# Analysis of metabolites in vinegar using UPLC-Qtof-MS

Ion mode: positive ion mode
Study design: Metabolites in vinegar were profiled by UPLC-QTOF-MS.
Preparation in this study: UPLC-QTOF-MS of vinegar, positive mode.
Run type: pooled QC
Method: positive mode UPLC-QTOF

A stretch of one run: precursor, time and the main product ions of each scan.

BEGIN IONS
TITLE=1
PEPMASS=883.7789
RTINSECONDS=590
577.5190 41
577.5410 27
847.7880 33
876.7956 11
876.8177 206
883.7698 999
END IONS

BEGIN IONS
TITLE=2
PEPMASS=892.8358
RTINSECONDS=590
355.0782 29
504.1234 105
593.5712 38
888.7777 139
888.8406 139
892.8362 999
END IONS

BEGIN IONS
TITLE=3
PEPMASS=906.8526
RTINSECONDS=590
46.0652 50
355.0652 95
356.0775 13
429.0966 81
605.5179 23
605.5566 399
607.5603 57
607.5796 147
892.8262 55
906.8594 999
END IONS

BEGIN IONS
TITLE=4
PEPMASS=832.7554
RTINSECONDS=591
147.0717 43
221.0942 107
223.0705 54
281.0511 160
281.0653 150
355.0795 999
356.0813 507
370.1392 46
503.1201 134
504.1095 80
504.1267 161
535.4895 249
547.4647 84
561.5029 368
561.5428 57
573.5248 115
575.4998 143
578.1393 230
760.8308 165
801.7130 559
814.8184 102
END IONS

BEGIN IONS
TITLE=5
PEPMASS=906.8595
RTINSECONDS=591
46.0650 35
221.0867 20
355.0776 17
356.0784 51
429.0928 89
430.0945 42
430.1107 19
503.1304 61
577.5375 73
603.5306 28
605.5626 491
607.5634 17
607.5844 110
607.6066 17
633.5915 23
635.6078 51
647.6057 17
906.8702 999
END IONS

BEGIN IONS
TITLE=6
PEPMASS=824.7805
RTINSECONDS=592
308.1333 57
523.4833 55
525.4926 74
537.4999 159
549.5063 38
550.4849 38
551.4940 190
551.5204 999
565.5337 423
579.5307 97
579.5662 88
717.7932 162
824.7816 627
END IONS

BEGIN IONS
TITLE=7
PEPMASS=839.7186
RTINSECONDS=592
46.0656 216
253.2265 423
551.5082 999
551.5443 375
552.5088 875
565.5133 379
565.5346 126
565.5500 379
566.5178 506
580.5580 641
END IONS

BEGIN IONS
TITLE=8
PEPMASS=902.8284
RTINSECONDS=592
600.5333 34
602.5318 43
603.5455 999
604.5579 34
605.5670 172
777.7704 88
839.7389 56
840.7728 46
884.8270 31
885.8093 198
END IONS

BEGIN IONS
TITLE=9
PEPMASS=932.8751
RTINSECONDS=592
46.0637 41
521.4842 35
603.5427 93
603.5824 19
661.6131 155
661.6406 39
886.8006 22
902.8333 522
932.8809 999
END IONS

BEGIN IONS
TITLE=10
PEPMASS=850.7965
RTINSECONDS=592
46.0640 40
549.5030 73
551.5085 380
563.5117 60
577.5286 999
578.5320 37
579.5403 126
591.5312 53
827.7458 34
850.7978 494
END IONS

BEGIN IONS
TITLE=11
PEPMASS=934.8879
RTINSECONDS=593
46.0632 83
46.0679 24
535.4702 54
549.4861 164
551.5050 164
577.5263 505
579.5324 84
604.5612 143
605.5703 86
661.6132 150
662.6164 90
663.6312 270
818.7357 100
838.7921 169
850.7976 442
850.8199 34
934.8840 999
END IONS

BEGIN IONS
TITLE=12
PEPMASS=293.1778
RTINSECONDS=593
59.0511 201
81.0684 117
149.0241 999
163.0400 500
201.0542 740
END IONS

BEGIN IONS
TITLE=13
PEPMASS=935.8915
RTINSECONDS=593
46.0634 62
839.8185 47
839.8585 96
917.8149 34
935.8904 999
END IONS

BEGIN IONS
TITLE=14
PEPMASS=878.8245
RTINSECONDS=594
577.5009 33
577.5302 889
579.5436 692
579.5643 154
605.5580 999
841.6857 79
841.7388 384
841.7717 53
END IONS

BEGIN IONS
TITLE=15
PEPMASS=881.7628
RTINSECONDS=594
46.0674 19
521.4422 25
552.5136 52
577.5247 133
578.5377 40
579.5391 93
579.5611 13
580.5305 80
605.5493 197
605.5873 68
606.5627 54
608.5747 163
608.6014 27
707.8359 44
785.8220 93
878.8328 254
881.7612 999
END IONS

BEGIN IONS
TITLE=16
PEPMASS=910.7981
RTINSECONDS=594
803.7780 88
883.7891 486
883.8488 69
910.8037 999
END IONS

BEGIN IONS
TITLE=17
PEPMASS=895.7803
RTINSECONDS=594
576.5076 44
580.5491 15
636.6049 46
797.7410 17
801.6803 69
801.7015 86
895.7820 999
END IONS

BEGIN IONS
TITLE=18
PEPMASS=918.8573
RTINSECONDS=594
591.5550 102
619.5701 52
645.5833 107
661.6149 72
726.8737 76
733.5383 114
864.8330 165
895.7310 441
900.7361 210
900.8373 379
918.8531 999
END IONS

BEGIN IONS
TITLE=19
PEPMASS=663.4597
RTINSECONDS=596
136.0675 74
495.2679 141
551.3381 366
607.4011 999
663.4675 605
END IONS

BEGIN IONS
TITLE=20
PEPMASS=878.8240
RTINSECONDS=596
46.0647 43
577.5255 800
578.5276 57
579.5422 668
591.5505 31
593.5512 37
605.5583 860
607.3940 29
607.5783 33
633.5848 38
663.4562 33
753.7601 51
878.8289 999
END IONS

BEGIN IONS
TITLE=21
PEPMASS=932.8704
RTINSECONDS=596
46.0649 254
547.4962 140
633.5899 677
647.5927 228
661.6036 999
661.6324 577
676.6628 78
774.6504 416
790.6252 336
836.8604 346
920.8810 91
END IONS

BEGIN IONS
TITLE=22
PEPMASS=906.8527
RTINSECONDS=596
429.0991 75
504.1111 32
577.5342 34
604.5236 39
605.5595 999
606.5703 31
607.5684 175
633.5912 41
661.6198 44
810.8453 36
906.8646 989
END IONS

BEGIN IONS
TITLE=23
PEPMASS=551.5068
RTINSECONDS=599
95.0838 61
97.0986 62
109.1011 65
239.2400 188
281.0546 175
295.1064 215
296.1107 36
355.0740 236
379.1645 163
551.5042 999
END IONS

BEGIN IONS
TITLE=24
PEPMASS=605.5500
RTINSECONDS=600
67.0515 83
109.1020 53
605.5537 999
END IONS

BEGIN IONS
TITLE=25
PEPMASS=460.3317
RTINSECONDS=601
58.0275 105
100.0734 398
122.0716 38
133.0843 80
346.8988 999
364.9041 198
370.9377 67
424.8278 71
END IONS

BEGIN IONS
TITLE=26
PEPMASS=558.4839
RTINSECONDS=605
73.0418 41
147.0629 81
221.0887 64
223.0644 43
281.0504 999
299.0728 50
326.9583 121
341.0218 71
415.0401 497
451.8799 81
503.1215 247
541.3910 67
541.4302 67
558.4897 916
END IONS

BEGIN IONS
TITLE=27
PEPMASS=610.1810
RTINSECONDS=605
221.0854 163
266.9996 30
281.0515 125
355.0721 999
400.9922 34
415.0390 92
489.0562 44
END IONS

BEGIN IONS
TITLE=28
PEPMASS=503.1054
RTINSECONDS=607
147.0597 47
281.0477 999
371.9590 74
415.0298 705
448.8054 326
END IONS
